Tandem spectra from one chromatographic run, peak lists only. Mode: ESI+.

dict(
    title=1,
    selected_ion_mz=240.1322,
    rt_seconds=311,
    ions=[(127.0833,999),(240.1333,699),(149.0305,200),(85.0385,165),(164.0733,140),(223.1176,117),(154.0880,77),(105.0363,64),(89.0577,59),(127.0455,53)]
)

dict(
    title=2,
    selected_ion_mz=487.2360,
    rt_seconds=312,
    ions=[(417.1581,999),(478.3895,823),(487.2392,389),(429.3724,245),(461.3994,218),(391.2837,190),(436.3417,182),(147.0194,139),(165.0290,139),(418.1611,111),(305.0269,100),(419.3539,92),(413.2616,73),(427.3578,62),(147.1157,62),(210.9947,57),(361.0909,56),(229.0013,50),(117.0105,49),(269.0092,39),(478.3558,39),(476.8412,39),(395.2659,36),(97.0772,24),(387.3606,24)]
)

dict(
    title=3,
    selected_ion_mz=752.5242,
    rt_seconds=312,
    ions=[(697.5223,999),(752.5219,414),(638.4509,358),(514.4578,298),(608.4628,180),(184.0720,111),(695.2883,23),(590.4528,21)]
)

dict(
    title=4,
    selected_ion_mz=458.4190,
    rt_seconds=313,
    ions=[(458.4185,999),(174.1472,141),(325.3100,129),(156.1366,33),(440.4044,15),(71.0867,6),(114.0904,6),(441.3894,5)]
)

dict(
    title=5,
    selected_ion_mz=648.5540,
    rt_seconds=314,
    ions=[(634.4802,999),(391.2826,712),(373.2727,682),(355.2627,611),(630.4456,426),(648.5492,250),(571.3697,182),(617.1806,129),(337.2491,97),(634.1858,95),(184.0725,83),(631.5265,81),(572.1771,61),(616.4619,57),(618.1789,56),(258.2787,31),(319.2405,31),(159.1164,28),(634.4144,24),(613.5323,24)]
)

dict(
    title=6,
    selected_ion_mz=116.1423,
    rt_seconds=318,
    ions=[(116.1425,999),(74.0974,302),(58.0664,34),(88.0748,15)]
)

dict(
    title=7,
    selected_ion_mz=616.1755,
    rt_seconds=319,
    ions=[(616.1752,999),(512.4659,264),(557.1611,107),(512.3422,42),(512.4150,38),(449.3375,28),(510.8169,15),(327.1995,15),(177.1193,9),(427.3312,6)]
)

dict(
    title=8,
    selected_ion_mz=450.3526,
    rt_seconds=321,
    ions=[(383.3314,999),(59.0623,708),(447.3688,248),(447.3402,199),(60.0620,151),(149.0234,143),(165.0931,123),(447.1922,90),(383.2964,83),(289.1808,81),(60.0872,62),(307.1848,56),(167.0361,41),(361.0240,40),(60.0804,29),(166.0954,27),(430.3723,22)]
)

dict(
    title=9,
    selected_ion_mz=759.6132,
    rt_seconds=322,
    ions=[(701.5577,999),(707.5657,509),(184.0722,438),(648.4922,136),(524.5007,95),(708.4416,33),(185.0751,27),(618.4548,21)]
)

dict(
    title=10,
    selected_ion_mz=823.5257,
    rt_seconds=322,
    ions=[(701.5565,999),(759.5690,790),(184.0720,460),(764.4892,132),(707.5616,121),(640.4961,83),(623.4998,75),(759.4752,67),(805.5541,66),(587.3325,63),(618.4540,52),(524.4976,36),(586.3207,32),(700.4845,30),(723.5369,30),(806.5303,29),(185.0742,25),(634.3439,22),(640.5565,22)]
)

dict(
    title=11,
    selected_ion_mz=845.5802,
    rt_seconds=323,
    ions=[(845.5739,999),(824.5760,385),(824.5153,249),(806.5641,100),(184.0723,50),(823.5039,45),(219.1715,29),(564.3361,23),(785.4634,16),(823.5494,14),(641.5090,14),(765.4663,13),(662.4839,12),(824.6405,12),(765.5018,9),(765.4385,9),(346.1750,9),(624.5029,8)]
)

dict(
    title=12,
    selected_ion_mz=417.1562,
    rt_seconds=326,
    ions=[(366.3732,999),(349.3442,185),(417.1551,157),(331.3337,96),(350.3380,41),(296.2955,25),(366.4172,23),(254.2498,22),(240.2343,20)]
)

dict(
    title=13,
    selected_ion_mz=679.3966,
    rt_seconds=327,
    ions=[(653.4396,999),(670.4656,310),(621.3428,262),(59.0615,63),(519.3622,47),(340.3557,44),(119.0848,36),(385.2944,33),(413.3235,26),(670.5063,26)]
)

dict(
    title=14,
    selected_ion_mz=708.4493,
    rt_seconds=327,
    ions=[(701.5577,999),(184.0726,628),(88.1120,28),(683.5478,25)]
)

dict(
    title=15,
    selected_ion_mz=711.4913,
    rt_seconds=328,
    ions=[(711.4946,999),(701.5566,375),(708.4353,151),(652.4696,94),(59.0614,79),(528.4761,62),(708.5718,42),(184.0718,28),(621.3413,19),(709.2297,14),(649.4990,13),(708.5245,11),(708.3659,9),(651.1430,8)]
)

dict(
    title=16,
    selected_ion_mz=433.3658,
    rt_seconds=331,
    ions=[(431.3777,999),(429.3744,479),(433.3656,478),(431.3520,415),(165.0910,170),(167.0676,118),(166.0936,105),(307.2971,80),(163.1485,65),(403.3616,63),(176.1148,56),(219.1445,51),(289.2892,50),(167.0955,48),(151.0757,46),(177.1068,41),(205.1194,40),(413.3307,38),(127.0799,33),(195.0975,30),(149.0239,30),(221.1126,30),(189.1328,30),(331.2615,28),(193.1158,28),(127.0748,27),(201.1274,27),(398.3845,25),(111.1164,24),(164.1162,24)]
)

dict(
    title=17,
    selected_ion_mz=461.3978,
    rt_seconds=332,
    ions=[(429.3708,999),(447.3461,469),(165.0908,234),(461.3979,230),(447.3814,230),(149.0222,212),(431.3707,161),(177.0897,67),(401.3481,57),(433.3642,57),(149.0934,46),(175.1168,43),(411.3504,41),(313.2424,38),(430.3829,38),(447.2786,35),(166.0864,32),(163.1126,32),(289.1944,28),(191.1110,28),(229.1576,23),(261.1904,22),(433.3462,21)]
)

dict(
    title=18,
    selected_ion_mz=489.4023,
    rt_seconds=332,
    ions=[(429.3716,999),(489.3999,558),(447.3443,428),(461.3976,370),(401.3596,175),(461.2691,164),(431.3679,159),(447.3766,138),(59.0621,126),(433.3600,91),(303.2320,85),(429.3980,79),(461.3710,70),(447.2532,69),(433.3785,68),(429.6697,68),(429.1404,68),(387.3481,64),(373.2347,63),(165.0915,61),(177.0952,58),(209.0787,47),(411.3633,44),(355.2228,41),(307.1911,38),(60.9286,26),(59.0744,25),(431.3463,23)]
)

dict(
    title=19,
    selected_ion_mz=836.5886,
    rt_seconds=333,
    ions=[(616.1747,999),(778.5355,894),(836.5886,529),(184.0725,169),(557.1638,163),(429.3714,142),(165.0900,98),(676.2305,74),(339.2899,31),(470.3758,29),(625.5178,29),(616.4756,28),(600.5045,28),(651.5302,24),(469.3631,23)]
)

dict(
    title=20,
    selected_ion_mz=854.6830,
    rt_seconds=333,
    ions=[(391.2825,999),(778.5357,423),(429.3715,307),(836.5850,177),(836.5036,132),(149.0226,131),(447.3476,124),(854.6750,99),(616.1732,93),(184.0725,72),(279.1572,70),(167.0335,45),(651.5392,42),(836.6636,41),(836.5396,22),(557.1647,21),(464.4073,20)]
)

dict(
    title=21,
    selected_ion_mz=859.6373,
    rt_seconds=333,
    ions=[(413.2648,999),(859.6359,499),(469.3645,132),(391.2838,113),(854.5662,61),(469.3283,59),(429.3715,50),(778.5383,20)]
)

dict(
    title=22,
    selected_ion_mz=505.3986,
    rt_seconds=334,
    ions=[(59.0621,999),(505.3973,661),(203.1278,93),(343.1963,65),(427.3002,55),(487.4317,39),(427.3717,37),(139.1123,31),(203.1409,25),(59.8898,21)]
)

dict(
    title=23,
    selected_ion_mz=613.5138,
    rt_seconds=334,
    ions=[(613.5164,999),(505.4142,158),(327.2856,147),(505.3897,137),(505.4353,122),(505.3422,54),(595.4253,47),(315.2519,26),(185.1373,20),(355.0711,18),(57.0710,16),(505.4513,16)]
)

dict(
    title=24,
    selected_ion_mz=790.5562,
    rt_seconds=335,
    ions=[(780.5506,999),(184.0729,313),(601.5157,141)]
)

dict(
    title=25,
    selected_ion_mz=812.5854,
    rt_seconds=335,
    ions=[(754.5348,999),(800.5151,703),(812.5859,478),(184.0715,197),(780.5471,179),(800.5740,140),(617.4501,129),(601.5150,111),(741.4401,105),(339.2878,24),(619.5250,22)]
)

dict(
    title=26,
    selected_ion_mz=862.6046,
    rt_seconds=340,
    ions=[(804.5515,999),(829.5803,663),(862.5984,273),(184.0721,141),(219.1726,27)]
)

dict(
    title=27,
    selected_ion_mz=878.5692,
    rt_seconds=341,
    ions=[(878.5620,999),(804.5474,288),(184.0725,122),(601.5172,60),(862.6033,53),(819.4816,29),(695.4892,28),(860.6040,24),(536.5032,21),(861.5445,12),(829.5704,11),(694.4884,10),(818.4933,9),(518.4915,9),(698.5540,6),(875.7545,6)]
)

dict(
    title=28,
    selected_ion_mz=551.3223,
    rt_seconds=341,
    ions=[(551.3243,999),(439.1996,681),(495.2648,491),(383.1404,162),(327.0768,115),(383.1594,27)]
)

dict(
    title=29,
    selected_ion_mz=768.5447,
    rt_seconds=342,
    ions=[(752.5184,999),(768.5531,754),(184.0721,186),(693.4466,178),(569.4515,172),(731.5388,51),(547.4722,48),(709.4226,21)]
)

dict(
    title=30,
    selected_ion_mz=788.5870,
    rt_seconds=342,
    ions=[(730.5361,999),(768.5518,906),(788.5934,457),(184.0721,389),(752.5169,370),(693.4411,53),(569.4493,51),(709.4135,42),(731.5358,37)]
)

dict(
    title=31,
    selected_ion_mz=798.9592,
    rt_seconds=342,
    ions=[(730.5378,999),(184.0720,428),(768.5496,319),(788.5947,312),(752.5193,175),(788.5264,55),(768.5018,55),(391.2823,43),(569.4516,29),(728.2099,25),(647.5171,21)]
)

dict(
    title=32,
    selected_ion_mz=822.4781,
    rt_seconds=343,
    ions=[(822.4797,999),(806.5110,562),(806.5565,384),(184.0723,104),(588.3401,22),(370.1737,21),(185.0753,17),(496.3388,12)]
)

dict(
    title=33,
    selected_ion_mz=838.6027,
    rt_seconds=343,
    ions=[(780.5526,999),(838.6028,304),(822.4808,171),(184.0721,141),(822.5602,41)]
)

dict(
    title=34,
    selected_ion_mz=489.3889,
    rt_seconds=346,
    ions=[(489.3921,999),(429.3712,828),(177.0897,188),(131.0843,60),(165.0896,52),(149.0948,51),(191.1416,44),(137.0949,40),(401.3751,38),(233.1522,34),(411.3608,31),(373.3091,29),(359.2948,25),(383.3663,25),(303.2305,22),(289.2150,21),(331.2620,19),(317.2466,19),(345.2769,17)]
)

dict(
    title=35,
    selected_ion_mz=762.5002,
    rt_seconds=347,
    ions=[(762.5074,999),(621.4855,832),(703.5722,765),(184.0725,370),(573.4860,25),(577.5143,23)]
)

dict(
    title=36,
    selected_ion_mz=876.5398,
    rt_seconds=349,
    ions=[(854.5667,999),(876.5501,482),(184.0721,216),(693.4834,73),(817.4736,62)]
)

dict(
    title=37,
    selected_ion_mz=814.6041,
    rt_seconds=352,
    ions=[(756.5501,999),(792.5523,467),(184.0719,252),(814.6003,249),(806.5659,55),(780.5494,25),(781.5499,24),(673.5048,24)]
)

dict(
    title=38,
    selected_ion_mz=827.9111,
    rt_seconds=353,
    ions=[(756.5510,999),(184.0718,381),(806.5677,345),(807.5709,302),(769.4749,237),(814.5994,227),(645.4833,225),(809.5882,168),(808.5725,95),(792.5490,62),(814.5261,44),(781.5541,30),(185.0735,28),(673.5065,26),(810.5902,21)]
)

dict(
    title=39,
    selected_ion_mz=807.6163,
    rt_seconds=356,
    ions=[(184.0726,999),(185.0751,316),(804.9853,174),(124.9993,59),(184.9597,54),(86.0972,24),(521.3415,23),(184.8499,22)]
)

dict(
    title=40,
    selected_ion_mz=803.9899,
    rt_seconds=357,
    ions=[(783.5707,999),(184.0723,955),(782.5672,761),(745.4755,440),(621.4830,419),(784.5740,352),(599.5027,82),(185.0760,56),(801.9756,40),(146.9806,36),(745.5535,27),(785.5703,25)]
)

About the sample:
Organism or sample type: Mus musculus
Study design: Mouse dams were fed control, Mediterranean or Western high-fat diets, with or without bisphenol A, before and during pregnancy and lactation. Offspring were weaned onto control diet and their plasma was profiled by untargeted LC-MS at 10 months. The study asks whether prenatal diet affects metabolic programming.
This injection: treatment: maternal control diet, no BPA; time: 10 months; material: plasma
Study: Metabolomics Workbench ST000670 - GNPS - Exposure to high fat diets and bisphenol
